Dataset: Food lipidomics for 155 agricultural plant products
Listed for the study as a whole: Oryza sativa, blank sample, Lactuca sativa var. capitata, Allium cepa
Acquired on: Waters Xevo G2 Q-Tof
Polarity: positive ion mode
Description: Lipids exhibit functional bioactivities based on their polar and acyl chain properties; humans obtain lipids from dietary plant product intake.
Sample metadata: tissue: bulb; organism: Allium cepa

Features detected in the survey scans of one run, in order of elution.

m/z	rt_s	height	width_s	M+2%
129.099	532	3.0e2	5	-
914.810	533	5.2e2	4	-
946.853	533	4.7e2	6	-
395.361	533	2.9e2	5	-
689.495	533	5.6e2	4	-
920.844	533	5.0e2	6	-
898.745	534	5.1e2	5	-
279.160	534	4.6e2	11	-
573.488	534	3.7e2	4	-
923.747	535	3.3e2	2	-
838.786	535	4.8e2	6	-
693.442	535	4.3e2	6	-
890.817	535	3.2e2	4	-
916.846	535	3.2e2	3	-
946.837	536	3.2e2	4	-
1018.906	537	3.6e2	4	-
907.767	537	9.0e2	5	-
712.497	537	8.5e2	3	-
690.506	537	6.4e2	7	-
923.761	537	4.1e2	4	-
930.856	537	4.0e2	3	-
908.800	537	3.5e2	3	-
118.088	537	3.9e2	7	-
905.852	537	3.4e2	2	-
871.581	538	7.2e2	3	-
667.625	538	7.7e2	3	-
689.487	538	5.2e2	6	-
710.450	538	5.1e2	2	-
714.506	538	3.6e2	3	-
690.516	539	6.1e2	3	-
279.163	539	4.5e2	1	-
712.460	539	2.8e2	3	-
370.351	539	5.2e2	2	-
207.157	539	3.9e2	2	-
972.862	539	3.5e2	6	-
667.617	539	8.1e2	6	-
970.896	539	4.6e2	2	-
916.808	539	3.3e2	3	-
693.456	539	3.2e2	2	-
666.593	539	9.0e2	2	-
370.357	539	5.5e2	4	-
1029.006	539	5.0e2	3	-
934.789	540	6.2e2	1	-
839.789	540	5.5e2	3	-
908.768	540	2.9e2	2	-
171.139	540	3.7e2	2	-
396.368	540	3.3e2	2	-
933.797	540	2.9e2	6	-
970.858	540	8.4e2	3	-
397.386	540	6.9e2	2	-
838.782	540	5.7e2	1	-
188.959	541	9.6e2	15	-
710.470	541	7.2e2	4	-
710.480	541	6.4e2	2	-
392.281	541	5.8e2	2	-
692.610	541	9.2e2	3	-
167.036	541	5.3e2	4	-
783.494	541	4.3e2	1	-
671.453	541	4.0e2	2	-
695.472	541	3.5e2	4	-
944.840	541	5.3e2	2	-
944.856	542	8.0e2	2	-
395.366	542	6.9e2	2	-
241.205	542	3.7e2	3	-
171.152	542	3.4e2	4	-
706.645	542	8.6e2	1	-
667.623	542	7.1e2	2	-
865.803	542	5.8e2	2	-
716.510	542	5.8e2	1	-
693.449	542	5.1e2	2	-
931.846	542	7.9e2	4	-
207.161	542	4.6e2	2	-
1029.031	542	4.1e2	3	-
712.498	543	4.2e2	3	-
671.462	543	3.2e2	10	-
933.772	543	2.9e2	3	-
397.383	543	4.5e2	3	-
338.344	543	4.1e2	2	-
934.772	543	3.3e2	1	-
694.451	543	2.9e2	5	-
118.086	543	3.3e2	6	-
207.157	543	3.1e2	3	-
149.928	543	9.6e2	2	-
188.953	543	6.5e2	2	-
871.572	543	3.8e2	2	-
660.666	543	3.4e2	2	-
782.577	543	2.8e2	3	-
188.961	544	9.4e2	2	-
891.807	544	5.6e2	4	-
392.289	544	6.0e2	3	-
279.158	544	3.6e2	4	-
864.814	544	4.5e2	2	-
864.798	544	7.7e2	3	-
1029.000	544	6.0e2	3	-
795.522	544	3.0e2	3	-
748.688	545	5.5e2	3	-
410.391	545	8.9e2	1	-
797.527	545	4.5e2	5	-
748.672	545	4.1e2	2	-
954.830	545	2.8e2	2	-
129.105	545	6.0e2	2	-
241.201	545	4.5e2	4	-
712.514	545	4.5e2	2	-
241.706	545	3.3e2	2	-
1031.026	545	3.2e2	2	-
902.828	545	3.9e2	2	-
708.651	546	4.3e2	3	-
890.818	546	8.3e2	3	-
1030.004	546	6.3e2	5	-
713.494	546	4.0e2	2	-
931.831	546	3.5e2	4	-
902.795	546	3.0e2	2	-
707.661	546	7.6e2	2	-
955.846	546	6.1e2	2	-
891.837	546	5.2e2	2	-
690.502	547	4.8e2	3	-
969.860	547	6.2e2	2	-
427.375	547	4.3e2	4	-
931.858	547	3.7e2	2	-
949.761	547	2.8e2	2	-
932.860	547	4.6e2	1	-
660.674	547	4.5e2	1	-
188.959	547	9.2e2	8	-
693.452	547	4.7e2	2	-
130.049	547	4.4e2	3	-
890.839	547	4.1e2	2	-
933.785	547	3.5e2	4	-
971.856	547	2.8e2	1	-
279.162	548	3.7e2	2	-
1080.037	548	3.3e2	5	-
199.174	548	3.1e2	3	-
694.436	548	2.8e2	3	-
891.819	548	5.4e2	1	-
690.521	548	7.2e2	2	-
171.144	548	5.7e2	2	-
890.805	548	4.9e2	2	-
171.107	548	2.9e2	1	-
954.848	548	8.9e2	5	-
207.154	548	7.1e2	1	-
917.839	548	3.8e2	2	-
706.666	549	5.5e2	2	-
338.343	549	4.9e2	2	-
712.500	549	4.2e2	4	-
758.571	549	2.8e2	4	-
852.791	549	7.7e2	2	-
714.506	549	4.6e2	4	-
169.133	549	3.2e2	5	-
207.160	549	2.8e2	2	-
279.158	550	5.3e2	3	-
199.164	550	4.0e2	2	-
978.862	550	3.4e2	4	-
970.860	550	3.9e2	2	-
111.118	550	3.1e2	2	-
410.379	550	4.6e2	2	-
575.504	550	4.0e2	2	-
171.134	550	3.5e2	2	-
760.583	550	3.7e2	2	-
871.570	551	3.7e2	5	-
1029.992	551	8.0e2	2	-
916.838	551	6.3e2	3	-
695.487	551	5.0e2	1	-
690.503	551	5.3e2	5	-
241.201	551	4.3e2	5	-
158.154	551	3.6e2	2	-
681.629	552	6.4e2	4	-
695.447	552	3.1e2	3	-
917.840	552	4.1e2	2	-
872.567	552	3.2e2	2	-
854.790	552	2.8e2	4	-
147.929	553	9.6e2	2	-
712.483	553	7.1e2	4	-
916.822	553	8.7e2	3	-
575.509	553	3.4e2	1	-
716.510	554	3.4e2	2	-
129.103	554	5.5e2	1	-
689.493	554	5.2e2	3	-
853.785	554	2.8e2	2	-
111.092	554	3.5e2	3	-
207.157	554	3.3e2	3	-
992.859	554	2.9e2	3	-
125.106	554	2.8e2	2	-
1079.024	554	5.1e2	3	-
371.319	554	4.2e2	2	-
367.338	554	3.3e2	4	-
671.462	554	2.9e2	2	-
188.959	555	9.1e2	9	-
384.369	555	7.2e2	6	-
129.099	555	4.5e2	1	-
958.875	555	2.8e2	2	-
139.122	555	3.6e2	2	-
1030.999	555	3.1e2	4	-
427.387	555	2.8e2	3	-
241.203	555	4.5e2	2	-
852.783	555	3.5e2	2	-
398.395	555	7.0e2	1	-
710.454	555	4.0e2	2	-
241.703	555	2.8e2	2	-
719.484	556	3.4e2	2	-
917.831	556	3.1e2	1	-
992.822	556	3.0e2	3	-
689.488	556	5.3e2	3	-
919.834	556	2.9e2	4	-
681.640	556	4.5e2	1	-
988.924	557	9.2e2	2	30
409.377	557	4.1e2	4	-
954.828	557	9.5e2	4	-
190.958	557	7.4e2	2	-
129.105	557	4.5e2	3	-
338.348	557	4.0e2	4	-
118.088	557	3.5e2	2	-
279.167	557	6.5e2	2	-
955.846	557	5.2e2	4	-
171.151	557	4.9e2	5	-
988.946	557	4.1e2	2	-
241.198	557	3.0e2	5	-
853.812	557	2.8e2	2	-
712.494	558	7.9e2	3	-
1030.029	558	4.2e2	3	-
169.133	558	3.4e2	5	-
716.528	558	3.2e2	2	-
595.467	558	2.8e2	3	-
784.571	558	6.1e2	2	-
409.393	558	3.0e2	6	-
706.649	558	2.9e2	3	-
879.816	558	9.3e2	3	-
945.846	558	4.6e2	2	-
671.470	558	4.0e2	3	-
1080.026	559	3.3e2	4	-
930.856	559	8.2e2	2	-
710.477	559	6.0e2	7	-
988.919	559	4.1e2	2	-
339.346	559	3.3e2	2	-
716.514	559	2.9e2	4	-
712.487	559	6.6e2	8	-
1030.011	559	4.6e2	7	-
1079.046	559	2.8e2	4	-
573.487	560	3.8e2	3	-
945.873	560	4.5e2	2	-
129.100	560	3.2e2	3	-
784.555	560	3.0e2	3	-
1029.020	560	7.5e2	5	-
690.504	560	7.4e2	8	23
693.436	560	6.7e2	2	-
871.591	560	5.4e2	6	-
715.509	560	3.9e2	4	-
677.613	560	3.3e2	5	-
932.860	561	5.4e2	5	-
785.516	562	5.9e2	7	-
783.543	562	4.8e2	5	-
1374.263	562	3.7e2	5	-
427.365	562	2.9e2	3	-
736.679	563	8.4e2	6	-
1159.050	563	4.0e2	4	-
715.576	564	4.1e2	7	-
717.459	564	2.8e2	7	-
991.947	565	4.4e2	6	-
338.344	565	4.2e2	3	-
708.662	565	3.0e2	3	-
700.596	565	2.8e2	6	-
904.822	565	7.5e2	1	-
369.347	565	6.4e2	4	-
693.445	565	5.3e2	5	-
691.511	565	4.3e2	6	-
573.482	566	4.0e2	3	-
783.509	566	5.7e2	4	-
972.868	566	5.5e2	4	-
139.123	566	3.2e2	2	-
671.460	566	3.0e2	8	-
717.446	566	3.9e2	2	-
1346.264	567	4.4e2	3	-
708.668	567	3.9e2	2	-
668.641	567	3.7e2	3	-
990.929	567	5.5e2	3	-
690.483	567	8.8e2	2	-
935.791	567	4.4e2	1	-
713.491	567	3.4e2	2	-
118.084	567	2.9e2	2	-
736.681	567	4.6e2	3	-
972.884	568	5.4e2	2	-
832.764	568	3.8e2	2	-
699.580	568	3.1e2	1	-
369.352	568	5.1e2	2	-
714.511	568	4.6e2	3	-
871.575	568	3.7e2	2	-
866.799	568	3.5e2	2	-
957.882	568	4.8e2	2	-
693.435	568	3.0e2	2	-
694.424	568	2.9e2	2	-
190.955	568	7.0e2	3	-
933.861	568	4.7e2	1	-
904.841	568	3.2e2	2	-
690.518	569	4.9e2	3	-
662.680	569	3.7e2	3	-
958.876	569	3.4e2	3	-
392.291	570	6.3e2	6	-
712.481	570	6.1e2	1	-
871.559	570	5.3e2	2	-
695.471	570	3.1e2	2	-
714.497	570	3.3e2	12	-
207.157	570	7.1e2	2	-
956.874	570	7.0e2	3	-
573.490	570	4.9e2	5	-
688.498	571	9.6e2	2	-
695.641	571	7.8e2	3	-
171.150	571	4.4e2	2	-
338.341	571	3.3e2	3	-
716.509	571	3.0e2	2	-
129.102	571	6.5e2	1	-
695.457	571	3.6e2	4	-
712.488	572	4.3e2	3	-
695.669	572	4.2e2	1	-
410.391	572	5.5e2	5	-
279.158	572	4.6e2	4	-
693.438	572	4.3e2	3	-
931.840	573	3.5e2	3	-
573.480	573	3.4e2	2	-
167.035	574	7.0e2	3	-
710.445	574	6.5e2	1	-
689.487	574	4.9e2	2	-
694.652	574	4.7e2	2	-
710.483	574	4.7e2	4	-
413.269	574	2.9e2	1	-
170.132	574	8.6e2	3	-
693.452	574	4.0e2	3	-
784.584	574	3.6e2	2	-
410.380	574	4.0e2	3	-
712.496	574	3.5e2	2	-
997.891	575	6.1e2	1	-
207.159	575	3.4e2	2	-
714.517	575	4.3e2	4	-
689.482	575	3.3e2	2	-
694.641	575	3.1e2	2	-
188.958	575	7.6e2	2	-
997.875	575	4.7e2	2	-
998.885	576	4.8e2	2	-
695.462	576	2.8e2	4	-
279.164	576	5.9e2	1	-
708.652	576	3.3e2	2	-
690.502	576	6.1e2	8	-
411.399	576	4.0e2	2	-
982.878	576	2.9e2	2	-
392.284	576	5.7e2	4	-
958.898	576	3.0e2	3	-
695.473	577	3.2e2	4	-
998.908	577	4.2e2	4	-
871.604	577	2.9e2	1	-
894.566	578	3.4e2	2	-
190.964	578	5.2e2	1	-
169.133	578	5.4e2	1	-
149.925	578	4.7e2	4	-
997.903	578	4.5e2	2	-
149.021	579	4.9e2	2	-
383.369	579	3.8e2	2	-
573.486	579	5.2e2	2	-
118.089	579	4.3e2	1	-
575.503	579	3.0e2	1	-
714.515	579	4.6e2	2	-
710.477	580	7.2e2	2	-
758.544	580	4.1e2	2	-
998.883	580	3.1e2	2	-
713.500	580	3.0e2	3	-
241.199	580	5.2e2	4	-
872.575	580	3.6e2	2	-
409.377	580	3.0e2	2	-
693.441	580	5.3e2	3	-
717.447	581	7.1e2	1	-
338.347	581	3.9e2	4	-
691.522	581	3.2e2	3	-
169.133	581	3.4e2	2	-
279.095	581	6.6e2	2	-
893.525	581	3.0e2	3	-
689.487	581	5.6e2	8	-
880.827	581	3.7e2	5	-
338.333	581	3.1e2	2	-
944.863	582	9.4e2	5	-
171.146	582	4.1e2	2	-
279.160	582	5.3e2	5	-
976.984	582	2.8e2	4	-
190.959	582	9.3e2	7	-
871.564	582	4.1e2	3	-
716.517	582	3.5e2	5	-
695.458	583	3.2e2	4	-
188.956	583	8.1e2	4	-
945.848	583	7.5e2	4	-
689.500	584	4.2e2	6	-
906.860	584	3.0e2	2	-
715.426	584	3.6e2	2	-
207.157	584	4.7e2	3	-
690.516	584	4.5e2	2	-
338.338	585	6.9e2	1	-
982.884	585	6.1e2	1	-
392.279	585	5.1e2	2	-
171.150	585	4.2e2	3	-
710.476	585	6.9e2	2	-
710.487	586	4.1e2	2	-
688.484	586	9.2e2	3	-
693.446	586	5.0e2	4	-
338.345	586	4.5e2	1	-
690.487	586	3.9e2	2	-
986.875	586	3.6e2	2	-
